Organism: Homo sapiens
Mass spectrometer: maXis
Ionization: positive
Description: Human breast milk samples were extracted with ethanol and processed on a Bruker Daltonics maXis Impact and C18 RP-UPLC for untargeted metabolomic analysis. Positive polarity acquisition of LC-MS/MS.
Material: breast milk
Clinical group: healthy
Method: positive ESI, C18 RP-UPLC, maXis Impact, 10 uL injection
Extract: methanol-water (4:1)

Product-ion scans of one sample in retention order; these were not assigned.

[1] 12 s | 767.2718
483.1012 ... 100
427.0766 ... 54
603.1457 ... 45
354.1066 ... 37
321.0497 ... 34
204.0856 ... 31
279.0378 ... 24
427.1378 ... 23
168.0660 ... 19
138.0539 ... 13
261.0276 ... 13
366.1411 ... 12
388.1053 ... 11
484.1050 ... 10

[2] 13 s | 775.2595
362.0966 ... 100
435.1251 ... 95
353.0913 ... 15
163.0600 ... 15
272.0676 ... 11
363.1078 ... 11
365.1095 ... 9
264.0700 ... 9
345.1005 ... 8
426.1271 ... 6
355.1057 ... 5
281.0789 ... 5
436.1255 ... 5
164.0588 ... 4

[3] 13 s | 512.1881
365.1049 ... 100
366.1082 ... 18
138.0515 ... 11
331.1096 ... 4
170.0921 ... 3
168.0635 ... 3
186.0806 ... 3
367.1088 ... 3
347.0989 ... 3
204.0864 ... 3
144.0630 ... 3
305.0782 ... 3
203.0659 ... 2
335.0836 ... 2

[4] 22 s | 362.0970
191.0382 ... 100
261.0277 ... 84
279.0375 ... 80
182.0309 ... 54
201.0061 ... 40
97.0266 ... 34
347.0927 ... 33
272.0659 ... 32
170.9964 ... 32
200.0438 ... 30
219.0167 ... 29
85.0270 ... 29
263.0566 ... 26
145.0471 ... 24

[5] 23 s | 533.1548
362.0954 ... 100
272.0634 ... 47
353.0903 ... 46
191.0381 ... 40
263.0590 ... 26
200.0435 ... 22
281.0696 ... 19
182.0336 ... 15
321.0509 ... 15
279.0366 ... 11
344.0861 ... 10
242.0526 ... 9
363.0995 ... 8
261.0268 ... 6

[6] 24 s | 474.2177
132.1012 ... 100
86.0950 ... 35
132.0763 ... 24
145.0497 ... 16
133.1041 ... 12
127.0394 ... 7
163.0617 ... 7
87.0960 ... 6
255.0849 ... 6
86.1182 ... 5
187.0168 ... 4
279.0417 ... 4
92.0457 ... 4
129.0563 ... 4

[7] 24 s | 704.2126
365.1053 ... 100
362.0966 ... 29
163.0593 ... 12
366.1103 ... 7
325.1136 ... 5
145.0491 ... 4
353.0889 ... 4
272.0638 ... 3
363.0996 ... 3

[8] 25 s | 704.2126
365.1055 ... 100
362.0963 ... 29
163.0595 ... 12
366.1089 ... 6
353.0901 ... 5
325.1134 ... 4
145.0486 ... 4
272.0648 ... 3
281.0698 ... 2

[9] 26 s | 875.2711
362.0968 ... 100
533.1537 ... 10
363.0997 ... 6
533.6542 ... 4
353.0920 ... 4

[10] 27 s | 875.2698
362.0963 ... 100
533.1520 ... 11
363.0977 ... 8
533.6537 ... 6
353.0918 ... 5
364.0935 ... 2

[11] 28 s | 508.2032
166.0847 ... 100
120.0802 ... 99
365.1100 ... 14
167.0879 ... 9
149.0602 ... 9
121.0836 ... 8
131.0469 ... 8
145.0482 ... 6
148.0768 ... 4
107.0457 ... 3
200.0437 ... 3
264.0607 ... 3
138.0527 ... 2
362.0851 ... 2

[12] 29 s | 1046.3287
362.0962 ... 100
533.1551 ... 32
533.6545 ... 15
365.1079 ... 13
363.0984 ... 12
534.1566 ... 9
325.1095 ... 7
343.1236 ... 6
163.0591 ... 4
364.0907 ... 3

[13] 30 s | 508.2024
120.0801 ... 100
166.0850 ... 73
365.1037 ... 11
121.0834 ... 9
131.0490 ... 8
167.0925 ... 7
149.0571 ... 5
103.0531 ... 4
145.0483 ... 3
200.0435 ... 2

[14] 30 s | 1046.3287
362.0961 ... 100
533.1532 ... 37
365.1048 ... 14
533.6561 ... 13
363.0985 ... 9
534.1541 ... 8
325.1108 ... 6
163.0593 ... 3
343.1259 ... 2

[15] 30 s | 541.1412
276.9994 ... 100
397.0446 ... 45
337.0208 ... 38
379.0365 ... 29
361.0787 ... 16
295.0071 ... 14
278.0004 ... 11
319.0118 ... 10
199.0252 ... 10
370.0857 ... 10
271.0468 ... 9
228.9747 ... 8
210.9754 ... 8
278.9953 ... 8

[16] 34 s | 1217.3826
533.1545 ... 100
362.0969 ... 98
533.6566 ... 34
365.1061 ... 25
534.1564 ... 23
704.2182 ... 9
325.1143 ... 9
363.1026 ... 6
360.1452 ... 6
534.6609 ... 5
163.0592 ... 4
704.7028 ... 4
343.1234 ... 4
326.1181 ... 4

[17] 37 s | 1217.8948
533.1554 ... 100
362.0973 ... 82
533.6581 ... 43
365.1042 ... 25
534.1650 ... 12
704.7206 ... 10
343.1270 ... 9
363.0976 ... 9
163.0600 ... 7
704.2151 ... 7
360.1495 ... 6
325.1153 ... 5
364.0964 ... 5
366.1065 ... 5

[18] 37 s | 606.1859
362.0964 ... 100
435.1269 ... 48
353.0911 ... 35
272.0653 ... 24
321.0498 ... 21
281.0755 ... 20
191.0345 ... 17
363.0981 ... 16
264.0728 ... 16
344.0891 ... 14
263.0588 ... 13
345.0952 ... 13
436.1244 ... 12
262.0327 ... 11

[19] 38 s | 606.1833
362.0967 ... 100
435.1243 ... 33
353.0885 ... 25
263.0637 ... 16
272.0634 ... 13
281.0689 ... 12
261.0292 ... 12
363.1043 ... 12
365.1025 ... 12
332.0889 ... 12
264.0718 ... 10
182.0301 ... 9
366.1042 ... 9
152.0542 ... 9

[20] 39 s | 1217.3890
533.1531 ... 100
362.0970 ... 100
533.6549 ... 52
365.1074 ... 17
534.1617 ... 13
704.2101 ... 11
343.1205 ... 10
325.1118 ... 9
534.1943 ... 8
360.1463 ... 6
706.2305 ... 5
435.1280 ... 4
535.6417 ... 4
363.0985 ... 4

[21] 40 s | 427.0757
279.0378 ... 100
261.0273 ... 67
201.0065 ... 16
191.0353 ... 13
189.0047 ... 12
171.0004 ... 11
297.0542 ... 11
262.0379 ... 11
321.0495 ... 10
124.9908 ... 10
237.0241 ... 9
219.0158 ... 9
362.0969 ... 9
158.9933 ... 9

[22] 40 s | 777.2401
435.1244 ... 100
362.0970 ... 47
433.0153 ... 27
435.0154 ... 25
397.0469 ... 24
276.9991 ... 22
353.0893 ... 17
264.0722 ... 15
307.0084 ... 11
281.0750 ... 11
365.1044 ... 11
344.0822 ... 10
289.0081 ... 10
415.0571 ... 10

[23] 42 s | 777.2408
435.1248 ... 100
362.0970 ... 38
433.0202 ... 19
353.0880 ... 18
397.0393 ... 15
277.0007 ... 12
415.0548 ... 10
295.0087 ... 9
434.0185 ... 8
435.0127 ... 8
281.0728 ... 8
337.0192 ... 8
321.0423 ... 7
365.1148 ... 7

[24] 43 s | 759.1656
483.1021 ... 100
321.0486 ... 52
435.0597 ... 45
279.0355 ... 42
417.0466 ... 34
603.1561 ... 27
261.0256 ... 22
437.0523 ... 20
543.1105 ... 14
231.0160 ... 11
393.0678 ... 11
513.1148 ... 10
297.0497 ... 10
366.1365 ... 10

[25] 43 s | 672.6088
362.0963 ... 100
272.0650 ... 49
263.0607 ... 37
191.0404 ... 23
353.0837 ... 18
321.0513 ... 14
363.0982 ... 14
345.0814 ... 11
393.0771 ... 11
200.0432 ... 10
192.0415 ... 9
279.0349 ... 9
182.0319 ... 7
303.0398 ... 7

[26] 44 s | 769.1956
483.1018 ... 100
427.0745 ... 38
321.0491 ... 33
603.1489 ... 31
279.0380 ... 29
261.0275 ... 23
485.1078 ... 20
622.0283 ... 14
484.1185 ... 13
365.1060 ... 11
307.0307 ... 10
623.0474 ... 9
513.1237 ... 8
322.0565 ... 8

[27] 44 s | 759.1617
483.1001 ... 100
321.0501 ... 90
603.1465 ... 64
417.0482 ... 51
435.0597 ... 48
279.0396 ... 41
393.0687 ... 20
261.0267 ... 20
437.0576 ... 17
322.0539 ... 15
484.1091 ... 10
418.0667 ... 10
604.1432 ... 9
321.1785 ... 9

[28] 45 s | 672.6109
362.0945 ... 100
353.0936 ... 56
272.0661 ... 40
281.0670 ... 24
191.0404 ... 19
263.0602 ... 18
344.0866 ... 17
363.1046 ... 10
622.0233 ... 10
261.0270 ... 10
242.0511 ... 10
182.0298 ... 9
321.0409 ... 9
200.0441 ... 9

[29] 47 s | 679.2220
365.1066 ... 100
366.1089 ... 17
362.0936 ... 11
397.0483 ... 4
367.1089 ... 4
264.0700 ... 4
180.0112 ... 4
347.0912 ... 3
321.0465 ... 3
367.0691 ... 3
365.0594 ... 3
622.0240 ... 3
337.1034 ... 3
233.9780 ... 3

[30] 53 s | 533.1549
362.0965 ... 100
353.0912 ... 43
272.0633 ... 43
191.0376 ... 41
182.0334 ... 39
281.0728 ... 23
200.0430 ... 22
279.0377 ... 15
344.0812 ... 15
263.0567 ... 14
321.0476 ... 13
354.0945 ... 8
261.0327 ... 8
242.0511 ... 7

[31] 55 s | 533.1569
362.0990 ... 100
191.0382 ... 43
272.0646 ... 37
353.0912 ... 28
182.0328 ... 22
344.0860 ... 19
281.0763 ... 19
321.0533 ... 15
263.0576 ... 14
293.0747 ... 11
219.0167 ... 9
354.1037 ... 8
254.0507 ... 8
243.0160 ... 8

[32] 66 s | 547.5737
279.0401 ... 100
261.0301 ... 63
189.0039 ... 28
237.0243 ... 22
329.0146 ... 22
220.9004 ... 22
317.9972 ... 22
158.9953 ... 18
321.0429 ... 18
299.0995 ... 18
140.9871 ... 18
368.7060 ... 17
247.0786 ... 17
237.0600 ... 17

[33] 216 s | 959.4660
286.1758 ... 100
211.1431 ... 22
183.1477 ... 15
287.1841 ... 11
385.2470 ... 9
858.4001 ... 7
858.9045 ... 6
859.3905 ... 6
189.1245 ... 4
888.1721 ... 4
143.1143 ... 4
284.1582 ... 4
801.8859 ... 4
831.6197 ... 4

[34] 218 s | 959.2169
286.1754 ... 100
211.1427 ... 24
183.1492 ... 22
287.1803 ... 12
189.1214 ... 9
143.1163 ... 7
858.9066 ... 6
385.2462 ... 5
859.1648 ... 5
859.3967 ... 4
858.6464 ... 4
858.4114 ... 4
862.9150 ... 3
169.1310 ... 3

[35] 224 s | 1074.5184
286.1763 ... 100
211.1428 ... 28
287.1785 ... 25
183.1479 ... 17
385.2424 ... 13
979.8023 ... 10
212.1482 ... 10
189.1238 ... 9
233.0841 ... 9
940.4256 ... 8
244.0962 ... 8
902.4128 ... 8
812.6915 ... 7
288.1919 ... 7

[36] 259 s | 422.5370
131.0010 ... 100
112.9895 ... 81
98.9786 ... 57
102.9873 ... 54
393.9677 ... 47
312.9281 ... 47
207.9917 ... 44
271.9409 ... 44
235.0556 ... 42
275.8908 ... 42
309.9486 ... 41
364.9476 ... 40
311.9458 ... 39
142.9783 ... 38

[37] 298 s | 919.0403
226.1182 ... 100
211.1440 ... 45
183.1500 ... 35
598.2995 ... 26
470.2390 ... 25
169.1334 ... 23
323.1685 ... 22
354.1752 ... 22
245.1281 ... 21
226.1540 ... 21
129.1008 ... 21
198.1237 ... 19
624.3693 ... 19
199.1105 ... 18

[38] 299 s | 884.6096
226.1186 ... 100
183.1472 ... 39
211.1426 ... 29
354.1819 ... 29
198.1265 ... 27
716.3521 ... 24
226.1525 ... 21
410.2376 ... 21
227.1165 ... 19
136.0763 ... 18
323.1730 ... 18
624.3768 ... 17
340.1585 ... 17
282.1815 ... 16

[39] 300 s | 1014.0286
226.1181 ... 100
211.1424 ... 65
183.1472 ... 33
354.1746 ... 32
323.1700 ... 26
436.2543 ... 24
453.2425 ... 23
339.2049 ... 20
624.3652 ... 20
440.2501 ... 19
261.1255 ... 18
169.1326 ... 17
110.0688 ... 17
227.1184 ... 16

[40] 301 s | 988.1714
226.1192 ... 100
183.1486 ... 45
211.1437 ... 37
323.1706 ... 28
640.3745 ... 26
198.1230 ... 26
624.3689 ... 21
507.2204 ... 21
354.1773 ... 21
511.2861 ... 20
453.2466 ... 19
436.2546 ... 19
598.3026 ... 18
640.8784 ... 18

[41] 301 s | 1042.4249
226.1177 ... 100
211.1432 ... 57
183.1506 ... 46
436.2520 ... 28
323.1712 ... 28
227.1203 ... 27
873.5504 ... 26
198.1230 ... 26
507.2224 ... 23
354.1763 ... 21
448.2247 ... 21
511.2846 ... 21
598.2981 ... 20
437.2492 ... 19

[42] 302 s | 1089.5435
226.1204 ... 100
183.1486 ... 58
436.2534 ... 32
211.1433 ... 28
323.1716 ... 24
578.3115 ... 21
226.1537 ... 20
946.5314 ... 19
889.5324 ... 18
410.2400 ... 17
354.1760 ... 17
136.0740 ... 17
268.1645 ... 17
227.1042 ... 16

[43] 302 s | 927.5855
226.1175 ... 100
211.1419 ... 50
183.1491 ... 34
115.0851 ... 32
323.1687 ... 28
198.1228 ... 27
511.2872 ... 21
340.1642 ... 21
120.0794 ... 20
624.3634 ... 19
129.0994 ... 17
354.1782 ... 16
598.3022 ... 16
436.2520 ... 16

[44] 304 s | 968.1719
226.1176 ... 100
211.1435 ... 41
323.1724 ... 31
624.3700 ... 28
183.1503 ... 25
212.1468 ... 24
453.2442 ... 23
245.1258 ... 22
209.0914 ... 22
169.1287 ... 19
354.1827 ... 17
436.2653 ... 17
115.0874 ... 17
340.1906 ... 16

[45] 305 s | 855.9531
226.1185 ... 100
183.1488 ... 59
211.1425 ... 35
354.1764 ... 31
640.3741 ... 23
624.3693 ... 23
217.1359 ... 23
169.1322 ... 21
753.4476 ... 21
226.1518 ... 20
323.1669 ... 20
110.0701 ... 18
697.3690 ... 18
436.2556 ... 18

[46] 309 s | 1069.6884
226.1176 ... 100
183.1476 ... 59
211.1435 ... 41
436.2532 ... 38
323.1734 ... 29
309.1558 ... 28
624.3713 ... 24
354.1803 ... 24
640.3787 ... 22
598.2960 ... 22
533.3141 ... 21
470.2483 ... 20
226.1535 ... 19
507.2262 ... 19

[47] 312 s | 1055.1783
226.1186 ... 100
197.1287 ... 38
183.1470 ... 37
211.1418 ... 32
511.2837 ... 30
323.1713 ... 23
436.2506 ... 21
155.1200 ... 20
327.1667 ... 20
354.1792 ... 20
242.1507 ... 19
697.3700 ... 18
101.0704 ... 18
115.0852 ... 17

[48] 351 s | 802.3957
337.2724 ... 100
338.2737 ... 41
220.0359 ... 31
556.2965 ... 14
152.0729 ... 12
448.1183 ... 10
250.0496 ... 8
557.3190 ... 7
261.0113 ... 6
428.7520 ... 6
440.9948 ... 6
296.1404 ... 6
458.4871 ... 6
548.2662 ... 6

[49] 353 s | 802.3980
337.2746 ... 100
220.0358 ... 24
338.2740 ... 18
188.0864 ... 9
466.1306 ... 9
556.3129 ... 8
250.0524 ... 7
95.0472 ... 6
184.0771 ... 6
339.2766 ... 5
115.0393 ... 5
149.0190 ... 5
687.4301 ... 5
221.0411 ... 5

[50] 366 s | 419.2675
265.1315 ... 100
247.1214 ... 64
229.1106 ... 18
266.1356 ... 11
211.1006 ... 10
283.1425 ... 10
248.1237 ... 4
419.2658 ... 3
249.1298 ... 2

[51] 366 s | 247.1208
211.1003 ... 100
229.1119 ... 72
183.0730 ... 41
230.1057 ... 39
179.0309 ... 37
133.0196 ... 35
213.0565 ... 33
165.0053 ... 32
213.0022 ... 32
205.0006 ... 28
127.0055 ... 27
229.0904 ... 26
138.9878 ... 25
146.9949 ... 25

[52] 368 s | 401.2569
265.1333 ... 100
247.1221 ... 92
229.1115 ... 32
211.0989 ... 17
266.1341 ... 15
283.1400 ... 15
249.1527 ... 9
248.1200 ... 9
247.0881 ... 8
230.1093 ... 4
107.9709 ... 4
84.9614 ... 3
179.0092 ... 3
325.2173 ... 3

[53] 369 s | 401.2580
265.1306 ... 100
247.1203 ... 69
229.1120 ... 31
283.1432 ... 17
266.1411 ... 15
248.1320 ... 14
211.1012 ... 11
230.1097 ... 11
399.3059 ... 10
249.1575 ... 7
102.9707 ... 6
197.0652 ... 5
203.0235 ... 5
190.9628 ... 5

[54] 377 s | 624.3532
622.0281 ... 100
540.0056 ... 14
558.0169 ... 6
477.9904 ... 5
393.9702 ... 3
475.9941 ... 3
413.9788 ... 2

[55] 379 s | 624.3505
622.0286 ... 100
540.0046 ... 12
477.9878 ... 5
558.0178 ... 4
393.9694 ... 4
455.9880 ... 3
475.9932 ... 3
331.9539 ... 2
415.9729 ... 2

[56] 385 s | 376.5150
275.1518 ... 100
293.1629 ... 38
239.1304 ... 20
276.1625 ... 14
131.0033 ... 13
164.9815 ... 11
257.2083 ... 8
258.1505 ... 8
118.9804 ... 8
313.1636 ... 7
265.0883 ... 7
358.3271 ... 7
101.9385 ... 7
311.1734 ... 7

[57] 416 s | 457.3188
275.1526 ... 100
293.1632 ... 46
257.1428 ... 21
239.1324 ... 14
276.1560 ... 13
277.1857 ... 7
294.1653 ... 6
311.1731 ... 4
258.1466 ... 2
277.1553 ... 2

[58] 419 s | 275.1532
275.1525 ... 100
239.1295 ... 18
257.1398 ... 14
258.1443 ... 3
257.1789 ... 3
165.0439 ... 2
146.9918 ... 2
215.0896 ... 2
101.0576 ... 2
191.0539 ... 2
219.0567 ... 2
273.1529 ... 2
145.0162 ... 2
169.0717 ... 2

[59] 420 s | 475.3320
275.1527 ... 100
293.1623 ... 37
257.1405 ... 22
239.1323 ... 19
276.1573 ... 9
311.1754 ... 8
457.3228 ... 6
240.1324 ... 5
258.1403 ... 5
294.1683 ... 4
291.1272 ... 4
273.1101 ... 3
197.0210 ... 3
373.2946 ... 3

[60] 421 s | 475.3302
275.1513 ... 100
293.1619 ... 46
257.1449 ... 24
239.1344 ... 20
276.1584 ... 14
311.1744 ... 10
294.1654 ... 9
457.3216 ... 6
253.1284 ... 3
277.1458 ... 3
275.2725 ... 3
336.0635 ... 3
275.3228 ... 3
313.1658 ... 3

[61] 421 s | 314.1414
275.1537 ... 100
293.1601 ... 47
257.1433 ... 26
149.0581 ... 25
105.0341 ... 14
276.1536 ... 8
239.1321 ... 8
291.1284 ... 8
311.1719 ... 8
174.9923 ... 8
308.1393 ... 7
170.9697 ... 7
240.1432 ... 7
269.0762 ... 7

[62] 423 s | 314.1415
275.1545 ... 100
293.1649 ... 26
257.1394 ... 18
149.0602 ... 14
239.1257 ... 10
271.0974 ... 10
276.1566 ... 9
105.0339 ... 7
269.0786 ... 6
253.0844 ... 6
291.1237 ... 6
167.0316 ... 5
153.1426 ... 4
223.0324 ... 4

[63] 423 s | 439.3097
275.1532 ... 100
293.1623 ... 47
257.1438 ... 27
276.1566 ... 19
239.1370 ... 8
311.1712 ... 8
277.1480 ... 5
336.9534 ... 4
294.1657 ... 4
258.1429 ... 4
190.0156 ... 3
140.0686 ... 3
301.1412 ... 3
145.1151 ... 3

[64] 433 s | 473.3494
223.0476 ... 100
303.1841 ... 96
322.2246 ... 60
217.1259 ... 54
131.0006 ... 52
167.0222 ... 50
377.2210 ... 48
359.2084 ... 48
285.1747 ... 41
112.0265 ... 34
149.0098 ... 33
321.1964 ... 28
267.1640 ... 22
322.7249 ... 18

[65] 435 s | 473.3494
303.1838 ... 100
223.0492 ... 82
322.2282 ... 52
473.3442 ... 42
359.2083 ... 42
377.2252 ... 35
217.1283 ... 30
167.0220 ... 29
131.0031 ... 28
149.0098 ... 28
267.1622 ... 26
321.1975 ... 24
285.1705 ... 21
304.1907 ... 21

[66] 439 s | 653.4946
325.2353 ... 100
351.2497 ... 61
326.2378 ... 16
315.1616 ... 12
194.1141 ... 10
352.2545 ... 7
337.1032 ... 7
165.1104 ... 6
333.1751 ... 6
180.0983 ... 6
303.1887 ... 5
349.2342 ... 3
409.1261 ... 3
622.0408 ... 3

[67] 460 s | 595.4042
335.1892 ... 100
317.1787 ... 82
336.1945 ... 19
318.1819 ... 10
319.1823 ... 3
337.1908 ... 3
353.2017 ... 2

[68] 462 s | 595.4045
335.1904 ... 100
317.1792 ... 81
318.1811 ... 19
336.1917 ... 17
337.1974 ... 3
353.1974 ... 2
319.1567 ... 2

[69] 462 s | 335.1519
317.1806 ... 100
318.1822 ... 36
189.0074 ... 32
177.0217 ... 25
174.9906 ... 21
182.9925 ... 21
130.9991 ... 20
190.9971 ... 20
161.0084 ... 18
140.9844 ... 18
170.9943 ... 17
148.9890 ... 16
185.0067 ... 15
149.0134 ... 15

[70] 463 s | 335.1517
317.1807 ... 100
140.9835 ... 28
201.0054 ... 25
174.9886 ... 22
213.0164 ... 20
189.0033 ... 18
130.9987 ... 17
170.9987 ... 15
149.0084 ... 15
151.0070 ... 14
211.9616 ... 14
164.9951 ... 13
199.0092 ... 13
331.1399 ... 12

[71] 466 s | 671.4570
335.1898 ... 100
317.1765 ... 65
337.2046 ... 61
318.1782 ... 20
336.1915 ... 16
338.2047 ... 15
355.2111 ... 14
393.2287 ... 12
319.2087 ... 12
353.2004 ... 8
427.2882 ... 7
229.0482 ... 6
321.1878 ... 5
668.4146 ... 5

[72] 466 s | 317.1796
317.1785 ... 100
165.0065 ... 23
179.0191 ... 16
215.1260 ... 15
162.0978 ... 15
106.0376 ... 14
315.1662 ... 13
105.0311 ... 13
209.0874 ... 13
133.1043 ... 12
169.0232 ... 11
109.1042 ... 11
133.0311 ... 11
207.0369 ... 10

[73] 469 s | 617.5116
617.5125 ... 100
540.0085 ... 80
184.0711 ... 43
377.1793 ... 39
477.9897 ... 37
413.9806 ... 27
558.0220 ... 24
455.9810 ... 22
373.9704 ... 19
341.1814 ... 16
247.9350 ... 16
378.1860 ... 16
331.9816 ... 15
475.9814 ... 15

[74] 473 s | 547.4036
311.1886 ... 100
329.2011 ... 95
293.1781 ... 35
330.2092 ... 11
312.1900 ... 11
294.1804 ... 8
332.1978 ... 3
140.0668 ... 3
209.0287 ... 3
313.1974 ... 3
273.1722 ... 3
277.2105 ... 3
357.2328 ... 3
184.0728 ... 2

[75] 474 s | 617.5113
617.5096 ... 100
540.0087 ... 33
367.1965 ... 25
477.9998 ... 24
413.9809 ... 14
455.9750 ... 12
393.9742 ... 12
558.0158 ... 10
353.9543 ... 10
251.0558 ... 9
160.1233 ... 8
122.1041 ... 8
290.9296 ... 7
354.9414 ... 7

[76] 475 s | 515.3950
331.2143 ... 100
223.0492 ... 95
350.2578 ... 73
231.1417 ... 71
387.2379 ... 48
313.2052 ... 37
167.0206 ... 29
405.2459 ... 29
112.0273 ... 23
295.1954 ... 20
131.0014 ... 19
350.7565 ... 17
349.2210 ... 15
241.0599 ... 13

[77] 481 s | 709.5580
353.2673 ... 100
379.2820 ... 86
380.2834 ... 22
354.2701 ... 19
184.0725 ... 10
355.2735 ... 6
377.2740 ... 6
343.1900 ... 4
416.2227 ... 4
381.2893 ... 3
95.0869 ... 2
361.2048 ... 2
424.2638 ... 2
376.2695 ... 2

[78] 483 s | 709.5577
379.2822 ... 100
353.2659 ... 57
380.2841 ... 22
354.2711 ... 10
381.2860 ... 4

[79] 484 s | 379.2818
379.2845 ... 100
190.9989 ... 19
176.9981 ... 14
189.0073 ... 12
174.9944 ... 11
157.0131 ... 11
334.1385 ... 9
354.1772 ... 8
221.0144 ... 8
336.1597 ... 8
199.0246 ... 8
211.0240 ... 7
161.0117 ... 7
231.0304 ... 7

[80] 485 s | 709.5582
379.2818 ... 100
353.2662 ... 41
380.2859 ... 24
354.2699 ... 8
381.2888 ... 3

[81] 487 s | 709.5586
379.2819 ... 100
353.2665 ... 43
380.2870 ... 21
354.2696 ... 10
381.2854 ... 2

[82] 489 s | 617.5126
617.5101 ... 100
335.1673 ... 53
337.1658 ... 24
540.0059 ... 16
477.9906 ... 12
334.1685 ... 12
336.1677 ... 10
339.1623 ... 9
338.1680 ... 8
455.9942 ... 7
239.0591 ... 6
353.1765 ... 6
558.0092 ... 6
475.9874 ... 6

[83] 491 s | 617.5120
617.5123 ... 100
540.0059 ... 49
334.1680 ... 36
335.1659 ... 32
337.1682 ... 30
558.0194 ... 15
339.1595 ... 15
352.1820 ... 14
455.9822 ... 14
477.9891 ... 14
338.1648 ... 13
336.1770 ... 13
353.1811 ... 13
415.9723 ... 9

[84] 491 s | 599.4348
337.2049 ... 100
355.2142 ... 28
338.2074 ... 24
319.1942 ... 23
356.2271 ... 4
320.2096 ... 4
189.0061 ... 3
253.0772 ... 3
321.2266 ... 3
265.0965 ... 3
97.0660 ... 3
133.0990 ... 3
328.1309 ... 3
335.1676 ... 3

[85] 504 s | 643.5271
643.5263 ... 100
184.0706 ... 22
385.2789 ... 6
370.2472 ... 5
223.0319 ... 4
264.2675 ... 4
203.0175 ... 4
312.1441 ... 4
234.1222 ... 4
247.2067 ... 4
313.2222 ... 4
295.9791 ... 4
136.0853 ... 4
550.9028 ... 3

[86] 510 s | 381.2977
189.0071 ... 100
170.9946 ... 71
174.9913 ... 64
185.0098 ... 62
203.0213 ... 54
199.0258 ... 39
157.0141 ... 32
181.0510 ... 32
171.0320 ... 30
130.9989 ... 30
209.0824 ... 28
205.0166 ... 27
191.0003 ... 24
156.9810 ... 21

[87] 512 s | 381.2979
189.0039 ... 100
185.0115 ... 91
191.0013 ... 48
203.0208 ... 46
174.9900 ... 41
187.0046 ... 38
199.0242 ... 38
157.0148 ... 36
176.9831 ... 34
170.9953 ... 32
131.0003 ... 29
143.0001 ... 26
161.0078 ... 24
167.0374 ... 21

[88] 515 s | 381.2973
174.9891 ... 100
189.0044 ... 99
185.0099 ... 75
381.2990 ... 68
195.0659 ... 44
170.9947 ... 41
130.9998 ... 39
203.0222 ... 39
176.9827 ... 33
199.0251 ... 32
201.0200 ... 27
167.0347 ... 26
184.9854 ... 25
191.0017 ... 24

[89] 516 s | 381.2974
189.0058 ... 100
174.9892 ... 66
203.0208 ... 61
381.2960 ... 61
130.9994 ... 33
181.0516 ... 31
185.0109 ... 30
170.9940 ... 26
187.0102 ... 26
149.0124 ... 26
191.0022 ... 26
171.0319 ... 24
156.9769 ... 21
153.0170 ... 20

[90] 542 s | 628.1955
355.0706 ... 100
223.0634 ... 44
299.0605 ... 30
285.0115 ... 23
227.0374 ... 22
225.0425 ... 21
357.0667 ... 20
341.0165 ... 19
356.0743 ... 18
167.0549 ... 17
303.0244 ... 15
373.0888 ... 14
359.0312 ... 13
371.0998 ... 11

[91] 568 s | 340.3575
340.3609 ... 100
88.0764 ... 11
135.1168 ... 7
229.1191 ... 7
111.1188 ... 7
211.0974 ... 7
121.1043 ... 6
247.2383 ... 6
139.1129 ... 6
190.0929 ... 5

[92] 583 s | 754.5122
184.0728 ... 100
533.3334 ... 29
475.2958 ... 28
417.2516 ... 23
707.4548 ... 23
261.1737 ... 22
592.3794 ... 21
175.1328 ... 20
145.0855 ... 17
99.0826 ... 16
470.3259 ... 16
319.2132 ... 14
117.0904 ... 14
649.4059 ... 14

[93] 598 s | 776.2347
355.0693 ... 100
299.0621 ... 51
223.0622 ... 39
429.0892 ... 39
359.0285 ... 38
371.0977 ... 33
356.0709 ... 28
360.0313 ... 23
281.0535 ... 22
285.0137 ... 21
224.0736 ... 18
341.0231 ... 16
373.0780 ... 16
430.0933 ... 15

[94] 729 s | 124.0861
124.0848 ... 100
83.0606 ... 12
107.0643 ... 9
92.0276 ... 4
95.0653 ... 4
110.0889 ... 4
109.0748 ... 4
120.0807 ... 4
121.0712 ... 4
